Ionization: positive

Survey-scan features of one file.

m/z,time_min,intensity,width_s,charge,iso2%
648.650,16.90,3.7e1,4,-,-
621.611,16.90,2.8e1,8,-,-
535.496,16.90,2.3e1,5,-,-
457.336,16.90,1.8e1,5,-,-
537.913,16.90,1.6e1,3,-,-
540.163,16.90,1.5e1,7,-,-
734.769,16.90,1.3e1,4,-,-
533.482,16.90,1.1e1,3,-,-
541.558,16.91,1.2e1,7,-,-
406.335,16.91,1.2e1,5,-,-
543.121,16.92,5.0e1,5,-,-
564.544,16.92,4.7e1,5,-,-
609.620,16.92,2.7e1,5,-,-
692.706,16.92,1.9e1,9,-,-
136.021,16.92,1.8e1,4,-,-
659.616,16.92,1.6e1,8,-,-
511.497,16.92,1.4e1,5,-,-
552.185,16.92,1.3e1,5,-,-
144.987,16.93,4.7e1,4,-,-
664.672,16.93,4.0e1,13,-,-
551.535,16.93,2.4e1,3,-,-
601.558,16.93,1.7e1,3,-,-
124.086,16.93,1.4e1,5,-,-
693.721,16.93,1.0e1,4,-,-
393.302,16.94,4.5e1,8,-,-
646.625,16.94,3.6e1,5,-,-
550.183,16.94,3.1e1,6,-,-
614.559,16.94,1.9e1,6,-,-
554.442,16.94,1.4e1,6,-,-
569.581,16.95,2.6e1,10,-,-
619.430,16.95,1.8e1,3,-,-
586.529,16.95,1.8e1,7,-,-
506.473,16.95,1.8e1,6,-,-
557.098,16.95,1.2e1,5,-,-
304.978,16.95,3.1e1,6,-,-
609.611,16.95,2.7e1,7,-,-
688.659,16.95,2.3e1,5,-,-
401.946,16.95,2.2e1,7,-,-
170.100,16.95,1.5e1,6,-,-
540.556,16.96,3.7e1,7,-,-
304.974,16.96,3.0e1,8,-,-
102.089,16.96,2.3e1,7,-,-
217.104,16.96,1.8e1,5,-,-
521.489,16.96,1.7e1,4,-,-
429.304,16.96,1.6e1,5,-,-
663.458,16.96,1.3e1,3,-,-
484.494,16.96,1.3e1,5,-,-
471.327,16.97,1.9e1,4,-,-
173.081,16.97,1.5e1,5,-,-
554.567,16.98,3.8e1,7,-,-
593.578,16.98,2.8e1,6,-,-
556.582,16.98,1.7e1,3,-,-
517.429,16.98,1.1e1,3,-,-
493.447,16.98,1.1e1,4,-,-
638.654,16.99,3.5e1,4,-,-
647.618,16.99,2.2e1,3,-,-
740.705,16.99,1.2e1,4,-,-
621.618,17.00,2.7e1,3,-,-
663.663,17.00,2.1e1,9,-,-
714.707,17.00,1.6e1,3,-,-
651.669,17.01,2.9e1,3,-,-
533.482,17.01,1.6e1,7,-,-
674.658,17.01,3.3e1,17,-,-
182.191,17.01,2.9e1,31,-,-
579.564,17.01,2.6e1,5,-,-
570.593,17.01,2.2e1,4,-,-
642.605,17.01,2.1e1,4,-,-
619.603,17.01,2.1e1,4,-,-
542.564,17.01,1.8e1,5,-,-
605.906,17.01,1.4e1,8,-,-
552.553,17.02,5.0e1,9,-,-
536.526,17.02,3.9e1,4,-,-
581.583,17.02,3.9e1,11,-,-
540.545,17.02,3.6e1,10,-,-
547.487,17.02,2.0e1,5,-,-
558.499,17.02,1.6e1,5,-,-
553.549,17.03,2.5e1,11,-,-
537.510,17.03,2.5e1,15,-,-
523.499,17.03,2.4e1,5,-,-
471.319,17.03,2.4e1,4,-,-
643.594,17.03,1.9e1,5,-,-
549.526,17.03,1.5e1,4,-,-
226.182,17.04,3.5e1,3,-,-
571.482,17.04,1.8e1,3,-,-
589.553,17.04,1.7e1,7,-,-
706.709,17.04,1.4e1,5,-,-
593.411,17.05,4.2e1,7,-,-
821.550,17.05,2.9e1,7,-,-
268.266,17.05,2.5e1,3,-,-
577.547,17.05,2.5e1,4,-,-
663.648,17.05,2.3e1,4,-,-
518.457,17.05,1.9e1,6,-,-
545.476,17.06,2.4e1,9,-,-
622.443,17.06,2.3e1,4,-,-
282.281,17.06,2.2e1,4,-,-
112.088,17.06,1.8e1,13,-,-
661.639,17.06,1.7e1,5,-,-
487.366,17.06,3.7e1,6,-,-
546.504,17.06,2.4e1,5,-,-
665.677,17.06,1.8e1,4,-,-
616.572,17.07,3.7e1,8,1,-
779.486,17.07,2.1e1,5,-,-
444.337,17.07,1.6e1,4,-,-
478.436,17.07,1.2e1,5,-,-
170.102,17.07,1.0e1,7,-,-
664.682,17.08,4.4e1,6,-,-
644.612,17.08,4.2e1,19,1,-
591.563,17.08,3.1e1,5,-,-
692.718,17.08,3.0e1,4,-,-
535.500,17.08,2.6e1,5,-,-
457.309,17.08,2.6e1,4,-,-
704.712,17.08,2.5e1,6,-,-
586.536,17.08,2.5e1,10,-,-
625.650,17.08,2.0e1,3,-,-
186.153,17.08,1.8e1,5,-,-
508.936,17.08,1.6e1,7,-,-
554.574,17.09,5.0e1,5,-,-
550.540,17.09,5.0e1,2,-,-
584.610,17.09,3.2e1,12,-,-
633.621,17.09,2.7e1,5,-,-
619.599,17.09,2.6e1,6,-,-
520.490,17.09,2.5e1,3,-,-
506.476,17.09,2.2e1,6,-,-
532.481,17.09,1.8e1,4,-,-
598.514,17.09,1.8e1,5,-,-
197.973,17.09,1.3e1,4,-,-
662.664,17.10,4.5e1,17,-,-
581.584,17.10,3.5e1,3,-,-
577.556,17.10,3.5e1,9,-,-
633.614,17.10,3.5e1,9,-,-
609.616,17.10,3.1e1,4,-,-
215.129,17.10,3.0e1,4,-,-
551.528,17.10,2.7e1,10,-,-
579.582,17.10,2.5e1,5,-,-
559.504,17.10,2.4e1,5,-,-
670.626,17.10,2.1e1,4,-,-
716.702,17.10,1.8e1,6,-,-
657.603,17.10,1.6e1,3,-,-
593.583,17.11,4.4e1,7,-,-
658.624,17.11,4.2e1,11,-,-
469.925,17.11,3.7e1,4,-,-
526.530,17.11,3.5e1,6,-,-
563.542,17.11,2.9e1,8,-,-
600.534,17.11,2.9e1,4,-,-
534.494,17.11,2.7e1,7,-,-
704.692,17.11,2.5e1,7,-,-
326.874,17.11,1.6e1,3,-,-
646.621,17.12,4.6e1,3,-,-
605.590,17.12,3.1e1,4,-,-
642.600,17.12,2.9e1,8,1,-
651.659,17.12,2.9e1,7,-,-
531.379,17.12,2.6e1,6,-,-
706.730,17.12,2.2e1,4,-,-
535.481,17.12,2.1e1,5,-,-
555.561,17.12,2.1e1,3,-,-
572.508,17.12,2.0e1,10,-,-
698.663,17.12,1.9e1,6,-,-
511.508,17.12,1.5e1,6,-,-
147.936,17.12,1.1e1,7,-,-
576.553,17.12,4.7e1,26,-,-
536.517,17.12,4.4e1,8,-,-
522.499,17.12,3.5e1,16,-,-
631.604,17.12,2.6e1,3,-,-
611.632,17.12,2.6e1,6,-,-
714.678,17.12,1.5e1,6,-,-
676.672,17.13,4.3e1,26,-,-
229.140,17.13,3.6e1,9,-,-
628.581,17.13,3.2e1,4,-,-
661.653,17.13,2.9e1,15,-,-
597.620,17.13,2.8e1,15,-,-
146.981,17.13,2.8e1,7,-,-
702.861,17.13,2.2e1,7,-,-
558.499,17.13,1.9e1,6,-,-
573.506,17.13,1.6e1,4,-,-
540.556,17.14,3.9e1,7,-,-
523.504,17.14,2.3e1,7,-,-
598.624,17.14,1.9e1,4,-,-
666.838,17.14,1.1e1,5,-,-
548.527,17.15,3.9e1,4,-,-
675.675,17.15,1.9e1,4,-,-
653.666,17.15,1.8e1,3,-,-
501.858,17.15,1.0e1,13,-,-
146.985,17.16,3.4e1,13,-,-
684.643,17.16,2.4e1,5,-,-
561.521,17.16,2.2e1,3,-,-
575.535,17.16,2.0e1,6,-,-
492.451,17.16,1.2e1,7,-,-
655.582,17.16,1.1e1,4,-,-
362.930,17.17,4.4e1,20,-,-
595.611,17.17,3.5e1,5,-,-
658.634,17.17,3.1e1,7,-,-
229.143,17.17,3.1e1,12,-,-
520.480,17.17,2.6e1,4,-,-
504.445,17.17,1.4e1,9,-,-
331.211,17.17,1.4e1,5,-,-
514.544,17.17,1.3e1,3,-,-
622.453,17.17,3.9e1,5,-,-
508.480,17.17,2.8e1,10,-,-
555.571,17.17,2.7e1,24,-,-
569.576,17.17,2.5e1,3,-,-
570.604,17.17,2.5e1,4,-,-
718.738,17.17,2.3e1,5,-,-
528.556,17.17,1.4e1,7,-,-
588.552,17.18,4.1e1,22,-,-
652.664,17.18,3.8e1,6,-,-
609.620,17.18,3.2e1,6,-,-
633.627,17.18,3.0e1,5,-,-
589.548,17.18,2.6e1,3,-,-
601.547,17.18,1.8e1,6,-,-
501.876,17.18,1.4e1,7,-,-
583.494,17.18,1.1e1,4,-,-
540.546,17.19,4.8e1,7,-,-
469.924,17.19,3.9e1,3,-,-
649.658,17.19,3.7e1,6,-,-
635.636,17.19,3.6e1,25,-,-
401.945,17.19,3.5e1,5,-,-
560.510,17.19,3.2e1,9,-,-
537.522,17.19,3.1e1,9,-,-
605.898,17.19,2.5e1,7,-,-
668.593,17.19,2.0e1,6,-,-
621.615,17.20,3.6e1,4,-,-
566.896,17.20,3.0e1,4,-,-
651.670,17.20,2.9e1,3,-,-
561.509,17.20,2.8e1,5,-,-
368.388,17.20,2.7e1,5,-,-
640.697,17.20,2.0e1,3,-,-
626.670,17.20,1.9e1,5,-,-
494.457,17.20,1.8e1,5,-,-
136.028,17.20,1.1e1,6,-,-
704.547,17.20,1.1e1,3,-,-
859.607,17.21,4.6e1,8,-,-
702.692,17.21,2.8e1,10,1,-
546.512,17.21,2.8e1,4,-,-
520.495,17.21,2.7e1,4,-,-
537.925,17.21,2.6e1,7,-,-
508.493,17.21,2.3e1,3,-,-
523.488,17.21,1.6e1,5,-,-
600.548,17.22,3.4e1,7,-,-
581.586,17.22,3.3e1,5,-,-
539.536,17.22,2.6e1,6,-,-
597.623,17.22,2.5e1,3,-,-
521.474,17.22,2.1e1,3,-,-
689.689,17.22,1.8e1,5,-,-
515.353,17.22,1.6e1,6,-,-
822.544,17.22,1.5e1,5,-,-
752.533,17.22,1.4e1,5,-,-
638.661,17.23,4.6e1,12,-,-
676.683,17.23,4.1e1,4,-,-
522.508,17.23,3.6e1,7,-,-
617.591,17.23,2.4e1,4,-,-
400.311,17.23,2.3e1,4,-,-
589.557,17.23,2.3e1,6,-,-
575.546,17.23,1.8e1,5,-,-
508.921,17.23,1.5e1,3,-,-
945.820,17.23,1.3e1,5,-,-
630.599,17.23,5.1e1,21,-,-
619.449,17.23,3.1e1,9,-,-
686.658,17.23,2.9e1,14,-,-
645.604,17.23,2.8e1,6,-,-
427.299,17.23,2.8e1,4,-,-
471.329,17.23,2.3e1,4,-,-
570.595,17.23,2.2e1,5,-,-
501.346,17.23,1.6e1,3,-,-
275.164,17.23,1.4e1,5,-,-
532.379,17.23,1.0e1,3,-,-
607.594,17.24,3.6e1,7,-,-
422.341,17.24,3.4e1,5,-,-
642.594,17.24,3.4e1,3,-,-
718.704,17.24,2.6e1,5,-,-
702.874,17.24,2.0e1,4,-,-
535.493,17.24,1.6e1,4,-,-
490.437,17.24,1.1e1,3,-,-
102.129,17.25,3.5e1,44,-,-
526.536,17.25,3.4e1,12,-,-
614.560,17.25,2.7e1,5,-,-
680.715,17.25,2.5e1,4,-,-
440.946,17.25,1.5e1,7,-,-
315.185,17.25,1.4e1,4,-,-
593.592,17.26,4.2e1,6,-,-
644.605,17.26,4.2e1,5,-,-
663.669,17.26,3.4e1,5,-,-
688.674,17.26,2.8e1,15,-,-
670.628,17.26,2.8e1,6,-,-
563.532,17.26,2.3e1,4,-,-
687.662,17.26,2.1e1,8,-,-
689.676,17.26,2.0e1,8,-,-
498.501,17.26,2.0e1,2,-,-
518.465,17.26,1.9e1,12,-,-
509.497,17.26,1.7e1,10,-,-
141.965,17.26,1.3e1,3,-,-
423.327,17.26,1.2e1,5,-,-
356.290,17.26,1.0e1,4,-,-
709.535,17.27,4.3e1,5,-,-
304.978,17.27,3.3e1,3,-,-
637.648,17.27,3.2e1,6,-,-
456.844,17.27,1.1e1,5,-,-
664.670,17.28,4.9e1,17,-,-
536.511,17.28,4.7e1,3,-,-
575.416,17.28,3.1e1,6,-,-
182.192,17.28,2.7e1,8,-,-
570.468,17.28,2.7e1,3,-,-
597.610,17.28,2.7e1,7,-,-
549.522,17.28,2.3e1,5,-,-
747.553,17.28,2.2e1,4,-,-
507.469,17.28,1.5e1,7,-,-
658.635,17.28,4.2e1,8,-,-
510.505,17.28,3.5e1,6,-,-
639.666,17.28,2.4e1,6,-,-
741.880,17.28,1.9e1,9,-,-
498.507,17.28,1.9e1,3,-,-
680.482,17.28,1.4e1,4,-,-
504.461,17.28,1.3e1,5,-,-
355.286,17.29,4.9e1,13,-,-
469.925,17.29,4.4e1,8,-,-
567.570,17.29,3.2e1,6,-,-
229.146,17.29,3.2e1,4,-,-
534.497,17.29,2.9e1,5,-,-
1104.746,17.29,1.8e1,3,-,-
515.358,17.29,1.6e1,4,-,-
500.523,17.29,1.4e1,3,-,-
129.989,17.30,5.0e1,31,-,-
644.616,17.30,4.3e1,6,-,-
531.386,17.30,3.7e1,7,-,-
561.519,17.30,2.3e1,5,-,-
506.462,17.30,2.3e1,6,-,-
859.609,17.30,1.9e1,5,-,-
675.672,17.30,1.7e1,5,-,-
111.019,17.30,1.1e1,4,-,-
602.576,17.31,3.6e1,4,-,-
605.584,17.31,3.4e1,11,-,-
625.644,17.31,2.4e1,5,-,-
217.104,17.31,2.1e1,12,-,-
613.536,17.31,1.4e1,4,-,-
420.328,17.32,2.7e1,4,-,-
569.577,17.32,2.7e1,6,-,-
603.566,17.32,2.6e1,18,-,-
577.549,17.32,2.6e1,7,-,-
533.484,17.32,1.8e1,6,-,-
573.514,17.32,1.8e1,5,-,-
629.589,17.32,1.7e1,7,-,-
343.988,17.32,1.2e1,3,-,-
607.601,17.33,3.9e1,6,-,-
498.906,17.33,3.3e1,19,-,-
553.549,17.33,3.0e1,8,-,-
512.527,17.33,2.4e1,4,-,-
665.675,17.33,1.7e1,4,-,-
385.287,17.33,1.2e1,4,-,-
478.443,17.33,1.0e1,3,-,-
565.554,17.34,3.7e1,9,-,-
652.674,17.34,2.8e1,4,1,-
558.499,17.34,2.5e1,5,-,-
612.641,17.34,2.3e1,6,-,-
511.502,17.34,2.0e1,8,-,-
487.368,17.34,4.8e1,7,-,-
229.144,17.34,3.7e1,5,-,-
692.698,17.34,3.0e1,5,-,-
672.641,17.34,2.9e1,8,-,-
679.707,17.34,2.0e1,6,-,-
506.472,17.34,2.0e1,5,-,-
480.451,17.34,1.7e1,3,-,-
615.578,17.34,1.5e1,5,-,-
870.756,17.34,1.3e1,6,-,-
536.521,17.35,4.4e1,11,1,-
593.576,17.35,3.6e1,5,-,-
146.982,17.35,3.0e1,11,-,-
557.485,17.35,1.6e1,5,-,-
709.539,17.35,1.3e1,4,-,-
548.512,17.36,4.5e1,3,1,-
628.589,17.36,3.6e1,5,-,-
522.499,17.36,3.5e1,10,-,-
537.914,17.36,3.4e1,15,-,-
546.502,17.36,2.8e1,16,-,-
539.547,17.36,2.2e1,8,-,-
576.914,17.36,1.3e1,6,-,-
721.745,17.36,1.2e1,3,-,-
554.562,17.37,4.8e1,20,-,-
605.899,17.37,2.8e1,4,-,-
702.862,17.37,2.6e1,3,-,-
661.648,17.37,2.4e1,6,-,-
585.494,17.37,1.7e1,5,-,-
705.836,17.37,1.7e1,5,-,-
644.903,17.37,1.6e1,7,-,-
443.335,17.38,4.3e1,3,-,-
455.315,17.38,3.7e1,17,-,-
520.488,17.38,2.7e1,7,-,-
584.620,17.38,2.3e1,6,-,-
689.687,17.38,2.1e1,3,-,-
673.619,17.38,1.8e1,4,-,-
498.509,17.38,1.7e1,4,-,-
331.203,17.38,1.3e1,4,-,-
562.533,17.39,4.8e1,31,-,-
700.661,17.39,3.2e1,3,-,-
563.523,17.39,3.1e1,7,-,-
579.575,17.39,2.7e1,4,-,-
649.639,17.39,2.2e1,3,-,-
612.532,17.39,2.1e1,4,-,-
938.762,17.39,1.2e1,7,-,-
456.310,17.39,1.1e1,3,-,-
698.219,17.39,5.1e1,5,-,-
129.988,17.39,4.9e1,7,-,-
